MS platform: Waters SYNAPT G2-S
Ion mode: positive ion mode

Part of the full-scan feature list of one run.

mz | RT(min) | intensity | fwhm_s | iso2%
829.390 | 13.73 | 3.9e3 | 86 | -
793.384 | 13.73 | 3.8e3 | 47 | -
833.398 | 13.73 | 3.6e3 | 46 | -
765.369 | 13.82 | 6.7e3 | 16 | -
847.706 | 13.82 | 6.2e3 | 34 | -
841.798 | 13.82 | 6.0e3 | 34 | -
836.403 | 13.82 | 5.9e3 | 37 | -
844.405 | 13.82 | 5.7e3 | 68 | 80
765.819 | 13.82 | 5.6e3 | 60 | -
842.859 | 13.82 | 5.3e3 | 39 | -
847.407 | 13.82 | 5.1e3 | 72 | -
807.385 | 13.82 | 4.8e3 | 30 | -
803.617 | 13.82 | 4.7e3 | 30 | -
802.959 | 13.82 | 4.5e3 | 39 | -
803.236 | 13.82 | 4.4e3 | 39 | -
848.470 | 13.82 | 4.4e3 | 51 | -
808.384 | 13.82 | 3.9e3 | 98 | -
844.548 | 13.82 | 3.2e3 | 44 | -
801.526 | 13.88 | 7.8e3 | 65 | -
832.401 | 13.88 | 7.6e3 | 67 | -
800.574 | 13.88 | 7.1e3 | 68 | -
802.390 | 13.88 | 7.0e3 | 30 | -
786.195 | 13.88 | 6.5e3 | 26 | -
841.601 | 13.88 | 6.3e3 | 21 | -
800.764 | 13.88 | 6.3e3 | 30 | -
842.550 | 13.88 | 6.1e3 | 39 | -
763.545 | 13.88 | 6.0e3 | 35 | -
841.196 | 13.88 | 5.7e3 | 25 | -
842.401 | 13.88 | 5.5e3 | 39 | -
839.847 | 13.88 | 5.5e3 | 30 | -
764.095 | 13.88 | 5.3e3 | 60 | -
806.192 | 13.88 | 5.3e3 | 35 | -
799.872 | 13.88 | 5.3e3 | 30 | -
800.339 | 13.88 | 5.1e3 | 55 | -
805.797 | 13.88 | 5.1e3 | 25 | -
799.278 | 13.88 | 4.9e3 | 39 | -
841.757 | 13.88 | 4.6e3 | 18 | -
798.660 | 13.88 | 4.4e3 | 37 | -
841.648 | 13.88 | 4.3e3 | 52 | -
803.712 | 13.88 | 3.8e3 | 47 | -
729.949 | 13.94 | 7.6e3 | 42 | -
841.501 | 13.94 | 6.6e3 | 51 | -
783.381 | 13.94 | 6.4e3 | 44 | -
840.544 | 13.94 | 6.3e3 | 42 | -
767.006 | 13.94 | 6.0e3 | 60 | -
756.000 | 13.94 | 5.6e3 | 34 | -
764.908 | 13.94 | 5.2e3 | 34 | -
847.610 | 13.94 | 5.0e3 | 39 | -
766.872 | 13.94 | 4.6e3 | 34 | -
810.394 | 13.94 | 4.5e3 | 81 | -
804.145 | 13.94 | 4.1e3 | 35 | -
836.652 | 13.94 | 4.0e3 | 25 | -
838.656 | 13.94 | 3.6e3 | 39 | -
770.515 | 14.03 | 6.3e3 | 30 | -
846.147 | 14.03 | 4.1e3 | 34 | -
810.238 | 14.03 | 3.5e3 | 38 | -
840.394 | 14.09 | 5.2e3 | 38 | -
840.793 | 14.09 | 4.6e3 | 51 | -
840.602 | 14.09 | 4.2e3 | 42 | -
800.378 | 14.17 | 4.4e3 | 56 | -
844.248 | 14.17 | 4.1e3 | 51 | -
810.153 | 14.17 | 3.9e3 | 38 | -
809.885 | 14.23 | 5.9e3 | 39 | -
839.662 | 14.23 | 4.6e3 | 25 | -
849.400 | 14.23 | 3.3e3 | 21 | -
614.159 | 14.23 | 3.0e3 | 25 | -
839.544 | 14.32 | 5.2e3 | 51 | -
810.744 | 14.32 | 5.0e3 | 51 | -
759.400 | 14.32 | 4.6e3 | 46 | -
838.404 | 14.32 | 3.9e3 | 47 | -
635.138 | 14.32 | 3.8e3 | 30 | -
799.396 | 14.32 | 3.6e3 | 46 | -
802.144 | 14.32 | 3.4e3 | 43 | -
813.203 | 14.32 | 2.8e3 | 25 | -
484.115 | 14.32 | 2.6e3 | 17 | -
763.507 | 14.38 | 7.3e3 | 56 | -
810.839 | 14.38 | 6.2e3 | 38 | -
651.112 | 14.38 | 5.8e3 | 33 | -
799.712 | 14.38 | 5.2e3 | 46 | -
763.265 | 14.38 | 5.2e3 | 54 | -
846.408 | 14.38 | 3.8e3 | 59 | -
811.786 | 14.38 | 3.8e3 | 25 | -
842.390 | 14.38 | 3.5e3 | 47 | -
828.707 | 14.38 | 2.8e3 | 68 | -
807.192 | 14.44 | 4.2e3 | 21 | -
811.199 | 14.44 | 4.1e3 | 38 | -
763.447 | 14.44 | 3.9e3 | 33 | -
808.146 | 14.44 | 3.9e3 | 21 | -
762.376 | 14.44 | 3.8e3 | 51 | -
799.340 | 14.52 | 4.6e3 | 56 | -
842.498 | 14.52 | 3.7e3 | 59 | -
811.098 | 14.52 | 3.7e3 | 47 | -
807.384 | 14.52 | 3.3e3 | 22 | -
835.242 | 14.52 | 3.2e3 | 26 | -
848.909 | 14.52 | 2.9e3 | 47 | -
814.194 | 14.52 | 2.8e3 | 38 | -
820.424 | 14.58 | 6.9e3 | 17 | -
820.055 | 14.58 | 4.5e3 | 38 | -
839.415 | 14.58 | 4.3e3 | 33 | -
841.353 | 14.58 | 4.1e3 | 21 | -
839.616 | 14.58 | 3.0e3 | 46 | -
817.589 | 14.58 | 2.5e3 | 42 | -
819.043 | 14.67 | 3.4e3 | 37 | -
808.581 | 14.67 | 2.8e3 | 33 | -
837.418 | 14.67 | 2.7e3 | 52 | -
763.387 | 14.73 | 5.1e3 | 38 | -
825.439 | 14.73 | 4.5e3 | 35 | -
842.315 | 14.73 | 3.8e3 | 26 | -
829.142 | 14.73 | 3.6e3 | 38 | -
808.837 | 14.73 | 3.5e3 | 26 | -
806.390 | 14.73 | 3.2e3 | 42 | -
843.398 | 14.73 | 3.1e3 | 21 | -
814.139 | 14.81 | 4.8e3 | 51 | -
814.332 | 14.81 | 4.5e3 | 33 | -
829.301 | 14.81 | 4.2e3 | 26 | -
766.766 | 14.81 | 4.0e3 | 38 | -
759.802 | 14.81 | 3.6e3 | 30 | -
814.394 | 14.81 | 3.4e3 | 30 | -
331.147 | 14.87 | 7.4e3 | 25 | -
128.071 | 14.87 | 4.1e3 | 16 | -
827.424 | 14.87 | 4.1e3 | 26 | -
814.413 | 14.87 | 3.8e3 | 30 | -
842.436 | 14.87 | 3.5e3 | 56 | -
838.427 | 14.87 | 2.8e3 | 26 | -
763.494 | 14.93 | 3.2e3 | 21 | -
844.439 | 14.93 | 3.1e3 | 26 | -
246.133 | 14.93 | 2.8e3 | 21 | -
115.087 | 14.93 | 2.7e3 | 37 | -
828.294 | 15.02 | 7.9e3 | 26 | -
158.093 | 15.02 | 7.4e3 | 22 | -
813.397 | 15.02 | 4.0e3 | 54 | -
828.968 | 15.02 | 2.3e3 | 22 | -
635.140 | 15.02 | 2.1e3 | 26 | -
701.505 | 15.08 | 2.2e3 | 21 | -
624.284 | 15.16 | 5.8e3 | 14 | -
348.070 | 15.16 | 2.9e3 | 34 | -
276.144 | 15.16 | 1.6e3 | 26 | -
162.112 | 15.22 | 5.6e3 | 46 | -
442.129 | 15.22 | 2.7e3 | 21 | -
289.141 | 15.22 | 1.3e3 | 29 | -
205.155 | 15.30 | 6.8e3 | 45 | -
837.232 | 15.30 | 4.9e3 | 67 | -
381.078 | 15.30 | 3.2e3 | 33 | -
619.252 | 15.30 | 2.4e3 | 24 | -
130.087 | 15.30 | 1.5e3 | 21 | -
385.725 | 15.36 | 3.0e3 | 25 | -
380.094 | 15.36 | 2.9e3 | 24 | -
296.065 | 15.36 | 2.5e3 | 33 | -
307.044 | 15.36 | 2.2e3 | 34 | -
261.144 | 15.36 | 1.6e3 | 29 | -
839.631 | 15.36 | 1.2e3 | 16 | -
611.326 | 15.36 | 8.2e2 | 21 | -
240.232 | 15.42 | 7.2e3 | 63 | -
409.281 | 15.42 | 1.1e3 | 46 | -
194.118 | 15.42 | 9.9e2 | 24 | -
252.170 | 15.42 | 9.0e2 | 45 | -
705.536 | 15.42 | 8.1e2 | 17 | -
330.165 | 15.51 | 1.5e3 | 24 | -
346.310 | 15.51 | 1.3e3 | 66 | -
519.177 | 15.51 | 1.0e3 | 33 | -
665.157 | 15.51 | 8.0e2 | 17 | -
838.607 | 15.51 | 7.6e2 | 21 | -
825.633 | 15.57 | 1.7e3 | 29 | -
785.598 | 15.57 | 1.6e3 | 17 | -
348.325 | 15.57 | 1.3e3 | 45 | -
811.617 | 15.57 | 1.2e3 | 29 | -
297.216 | 15.57 | 9.6e2 | 82 | -
759.588 | 15.57 | 7.5e2 | 83 | -
442.757 | 15.57 | 6.9e2 | 22 | -
365.278 | 15.57 | 6.5e2 | 42 | -
787.617 | 15.65 | 5.1e3 | 20 | -
799.618 | 15.65 | 2.5e3 | 20 | -
417.033 | 15.65 | 2.5e3 | 79 | -
773.604 | 15.65 | 2.4e3 | 20 | -
788.614 | 15.65 | 1.9e3 | 46 | -
222.085 | 15.65 | 1.0e3 | 181 | -
733.566 | 15.65 | 9.0e2 | 29 | -
445.082 | 15.65 | 8.9e2 | 181 | -
510.799 | 15.65 | 7.5e2 | 22 | -
506.103 | 15.65 | 7.2e2 | 66 | -
224.129 | 15.65 | 6.8e2 | 25 | -
801.633 | 15.71 | 7.1e3 | 16 | -
813.634 | 15.71 | 6.5e3 | 24 | -
266.999 | 15.71 | 5.3e3 | 70 | -
839.649 | 15.71 | 4.2e3 | 20 | -
775.616 | 15.71 | 3.9e3 | 29 | 18
761.603 | 15.71 | 2.6e3 | 25 | -
400.983 | 15.71 | 2.0e3 | 87 | -
267.999 | 15.71 | 1.4e3 | 66 | -
297.046 | 15.71 | 1.4e3 | 168 | -
843.647 | 15.71 | 1.1e3 | 29 | -
432.085 | 15.71 | 1.1e3 | 58 | -
754.686 | 15.71 | 9.9e2 | 20 | -
357.012 | 15.71 | 9.0e2 | 168 | -
437.313 | 15.71 | 7.0e2 | 178 | -
194.887 | 15.71 | 6.6e2 | 87 | -
269.977 | 15.71 | 6.1e2 | 46 | -
816.649 | 15.79 | 7.7e3 | 24 | -
768.704 | 15.79 | 3.0e3 | 25 | -
806.718 | 15.79 | 2.0e3 | 25 | -
780.704 | 15.79 | 1.8e3 | 25 | -
792.705 | 15.79 | 1.7e3 | 25 | -
535.470 | 15.79 | 1.3e3 | 20 | -
825.697 | 15.79 | 1.2e3 | 37 | -
799.677 | 15.79 | 1.2e3 | 17 | -
521.454 | 15.79 | 9.9e2 | 29 | -
832.739 | 15.79 | 9.8e2 | 20 | -
837.607 | 15.79 | 9.5e2 | 123 | -
818.722 | 15.79 | 8.8e2 | 34 | -
746.559 | 15.79 | 4.8e2 | 37 | -
207.032 | 15.85 | 6.3e3 | 87 | 14
808.737 | 15.85 | 5.3e3 | 20 | -
820.735 | 15.85 | 4.3e3 | 24 | -
326.965 | 15.85 | 4.1e3 | 87 | 24
782.720 | 15.85 | 3.7e3 | 25 | -
834.753 | 15.85 | 3.4e3 | 25 | -
794.723 | 15.85 | 3.4e3 | 29 | -
209.010 | 15.85 | 2.7e3 | 61 | -
846.749 | 15.85 | 2.4e3 | 32 | -
489.054 | 15.85 | 2.2e3 | 112 | -
813.691 | 15.85 | 1.4e3 | 24 | -
495.438 | 15.85 | 1.2e3 | 29 | -
766.684 | 15.85 | 9.6e2 | 53 | -
787.665 | 15.85 | 9.5e2 | 29 | -
839.707 | 15.85 | 9.3e2 | 20 | -
268.996 | 15.85 | 8.8e2 | 95 | -
547.468 | 15.85 | 7.5e2 | 29 | -
640.586 | 15.85 | 7.3e2 | 41 | -
773.664 | 15.85 | 6.2e2 | 20 | -
848.767 | 15.91 | 7.1e3 | 29 | -
221.084 | 15.91 | 4.0e3 | 239 | -
823.752 | 15.91 | 3.7e3 | 29 | -
523.470 | 15.91 | 3.1e3 | 37 | -
549.484 | 15.91 | 3.0e3 | 37 | -
324.986 | 15.91 | 2.1e3 | 66 | -
509.456 | 15.91 | 1.6e3 | 24 | -
801.689 | 15.91 | 1.6e3 | 20 | -
815.699 | 15.91 | 1.5e3 | 16 | -
827.703 | 15.91 | 1.5e3 | 49 | -
601.515 | 15.91 | 1.5e3 | 37 | -
237.079 | 15.91 | 1.4e3 | 132 | -
445.119 | 15.91 | 1.3e3 | 83 | -
291.994 | 15.91 | 1.2e3 | 70 | -
265.020 | 15.91 | 1.2e3 | 120 | -
490.054 | 15.91 | 1.2e3 | 103 | -
538.495 | 15.91 | 1.1e3 | 29 | -
192.980 | 15.91 | 9.6e2 | 83 | -
191.001 | 15.91 | 9.6e2 | 75 | -
475.001 | 15.91 | 9.6e2 | 41 | -
369.351 | 15.91 | 9.3e2 | 46 | -
599.502 | 15.91 | 9.1e2 | 49 | -
563.070 | 15.91 | 6.8e2 | 46 | -
591.530 | 15.91 | 6.1e2 | 32 | -
224.063 | 15.91 | 6.0e2 | 115 | -
578.127 | 15.91 | 5.2e2 | 44 | -
822.751 | 15.99 | 7.9e3 | 24 | -
796.734 | 15.99 | 6.8e3 | 24 | 19
810.751 | 15.99 | 6.3e3 | 29 | 18
503.105 | 15.99 | 5.9e3 | 153 | 34
836.766 | 15.99 | 5.3e3 | 29 | -
577.516 | 15.99 | 4.1e3 | 32 | -
537.485 | 15.99 | 3.9e3 | 34 | -
268.978 | 15.99 | 2.8e3 | 70 | -
575.501 | 15.99 | 1.8e3 | 32 | -
371.100 | 15.99 | 1.7e3 | 66 | -
563.502 | 15.99 | 1.6e3 | 29 | -
786.590 | 15.99 | 1.0e3 | 61 | -
282.994 | 15.99 | 9.6e2 | 49 | -
284.048 | 15.99 | 7.6e2 | 165 | -
842.729 | 15.99 | 6.6e2 | 25 | -
210.991 | 15.99 | 5.8e2 | 34 | -
820.659 | 15.99 | 5.7e2 | 25 | -
551.501 | 16.05 | 6.1e3 | 29 | -
223.064 | 16.05 | 2.4e3 | 100 | -
668.617 | 16.05 | 1.7e3 | 54 | -
839.796 | 16.05 | 9.3e2 | 29 | -
737.636 | 16.05 | 7.4e2 | 86 | -
210.186 | 16.05 | 6.8e2 | 51 | -
372.064 | 16.05 | 6.4e2 | 119 | -
838.780 | 16.13 | 4.4e3 | 29 | 15
603.532 | 16.13 | 3.0e3 | 36 | -
565.517 | 16.13 | 2.2e3 | 44 | -
579.532 | 16.13 | 1.9e3 | 37 | -
829.711 | 16.13 | 1.5e3 | 29 | -
209.165 | 16.13 | 1.5e3 | 51 | -
848.690 | 16.13 | 1.1e3 | 25 | -
577.124 | 16.13 | 1.0e3 | 119 | -
192.888 | 16.13 | 7.6e2 | 75 | -
313.273 | 16.13 | 7.6e2 | 41 | -
540.447 | 16.13 | 5.3e2 | 32 | -
179.035 | 16.19 | 1.6e3 | 82 | -
829.724 | 16.19 | 1.3e3 | 32 | -
752.227 | 16.19 | 1.2e3 | 41 | -
759.560 | 16.19 | 1.1e3 | 100 | -
606.552 | 16.19 | 5.9e2 | 20 | -
570.596 | 16.19 | 5.8e2 | 41 | -
764.226 | 16.19 | 5.6e2 | 37 | -
805.667 | 16.19 | 4.7e2 | 29 | -
186.185 | 16.27 | 8.8e2 | 210 | -
787.590 | 16.27 | 8.2e2 | 53 | -
788.627 | 16.27 | 7.2e2 | 32 | -
710.210 | 16.27 | 6.2e2 | 34 | -
844.742 | 16.27 | 6.1e2 | 46 | -
638.606 | 16.27 | 5.4e2 | 37 | -
373.062 | 16.27 | 4.7e2 | 29 | -
828.664 | 16.27 | 4.6e2 | 34 | -
120.982 | 16.33 | 1.3e3 | 66 | -
815.660 | 16.33 | 1.1e3 | 58 | -
327.964 | 16.33 | 9.5e2 | 20 | -
236.165 | 16.33 | 5.8e2 | 152 | -
371.103 | 16.39 | 9.2e2 | 46 | -
226.144 | 16.39 | 7.9e2 | 267 | -
122.980 | 16.39 | 7.3e2 | 78 | -
693.175 | 16.39 | 7.2e2 | 61 | -
847.710 | 16.39 | 6.6e2 | 70 | -
372.101 | 16.39 | 5.7e2 | 70 | -
723.620 | 16.39 | 4.3e2 | 17 | -
325.211 | 16.39 | 4.2e2 | 24 | -
211.912 | 16.47 | 1.3e3 | 61 | -
267.967 | 16.47 | 1.2e3 | 58 | -
523.599 | 16.47 | 7.6e2 | 61 | -
181.033 | 16.47 | 7.4e2 | 70 | -
732.535 | 16.47 | 6.3e2 | 65 | -
814.615 | 16.47 | 5.9e2 | 29 | -
411.370 | 16.47 | 5.1e2 | 41 | -
711.208 | 16.47 | 4.6e2 | 49 | -
220.170 | 16.47 | 4.6e2 | 22 | -
846.685 | 16.53 | 1.9e3 | 29 | 27
409.281 | 16.53 | 1.5e3 | 49 | -
269.966 | 16.53 | 1.3e3 | 41 | -
696.646 | 16.53 | 1.3e3 | 49 | -
250.941 | 16.53 | 8.7e2 | 54 | -
828.651 | 16.53 | 8.3e2 | 86 | -
551.629 | 16.61 | 4.5e3 | 164 | -
252.939 | 16.61 | 8.8e2 | 49 | -
195.114 | 16.61 | 7.3e2 | 29 | -
236.201 | 16.61 | 5.9e2 | 58 | -
752.646 | 16.61 | 5.9e2 | 41 | -
644.491 | 16.61 | 5.4e2 | 49 | -
209.915 | 16.67 | 1.3e3 | 54 | -
286.312 | 16.67 | 8.6e2 | 32 | -
552.504 | 16.67 | 8.2e2 | 115 | -
820.739 | 16.67 | 7.9e2 | 37 | -
103.956 | 16.67 | 7.4e2 | 74 | -
309.187 | 16.67 | 7.0e2 | 120 | -
281.184 | 16.67 | 6.0e2 | 41 | -
171.149 | 16.67 | 6.0e2 | 54 | -
748.543 | 16.67 | 5.1e2 | 41 | -
149.060 | 16.67 | 3.9e2 | 20 | -
369.427 | 16.67 | 3.5e2 | 41 | -
522.594 | 16.75 | 1.5e3 | 141 | -
764.535 | 16.75 | 1.2e3 | 49 | -
608.382 | 16.75 | 1.0e3 | 29 | -
309.189 | 16.75 | 9.1e2 | 193 | -
792.668 | 16.75 | 7.3e2 | 53 | -
789.601 | 16.75 | 6.5e2 | 25 | -
824.776 | 16.75 | 6.2e2 | 37 | -
732.548 | 16.75 | 6.1e2 | 37 | -
784.489 | 16.75 | 4.8e2 | 37 | -
451.363 | 16.75 | 4.4e2 | 29 | -
731.137 | 16.75 | 3.6e2 | 29 | -
822.743 | 16.81 | 1.2e3 | 49 | -
781.147 | 16.81 | 6.4e2 | 25 | -
313.319 | 16.81 | 6.1e2 | 41 | -
264.194 | 16.81 | 4.7e2 | 115 | -
803.654 | 16.87 | 1.5e3 | 54 | -
224.128 | 16.87 | 9.0e2 | 210 | -
827.659 | 16.87 | 8.4e2 | 25 | -
251.176 | 16.87 | 7.1e2 | 53 | -
816.630 | 16.87 | 6.8e2 | 41 | -
773.578 | 16.87 | 6.6e2 | 193 | -
811.590 | 16.87 | 6.5e2 | 111 | -
445.087 | 16.87 | 6.3e2 | 62 | -
813.609 | 16.87 | 5.5e2 | 54 | -
170.117 | 16.87 | 5.0e2 | 42 | -
614.482 | 16.87 | 4.9e2 | 37 | -
763.215 | 16.95 | 3.0e3 | 185 | -
556.440 | 16.95 | 9.8e2 | 148 | -
838.227 | 16.95 | 9.5e2 | 91 | -
224.164 | 16.95 | 6.9e2 | 161 | -
746.556 | 16.95 | 6.3e2 | 206 | -
506.104 | 16.95 | 6.3e2 | 41 | -
154.123 | 16.95 | 6.0e2 | 49 | -
202.180 | 16.95 | 5.9e2 | 95 | -
717.511 | 16.95 | 5.8e2 | 37 | -
758.561 | 16.95 | 5.7e2 | 37 | -
308.025 | 17.01 | 9.4e2 | 129 | -
832.671 | 17.01 | 8.5e2 | 41 | -
520.138 | 17.01 | 7.5e2 | 107 | -
792.685 | 17.01 | 4.9e2 | 41 | -
740.458 | 17.01 | 4.2e2 | 71 | -
786.600 | 17.09 | 1.9e3 | 61 | -
149.023 | 17.09 | 1.5e3 | 285 | -
614.185 | 17.09 | 1.3e3 | 17 | -
846.708 | 17.09 | 8.6e2 | 37 | -
238.180 | 17.09 | 8.1e2 | 168 | -
775.623 | 17.09 | 7.0e2 | 108 | -
839.616 | 17.09 | 6.8e2 | 115 | -
194.116 | 17.09 | 6.4e2 | 37 | -
774.595 | 17.09 | 5.4e2 | 66 | -
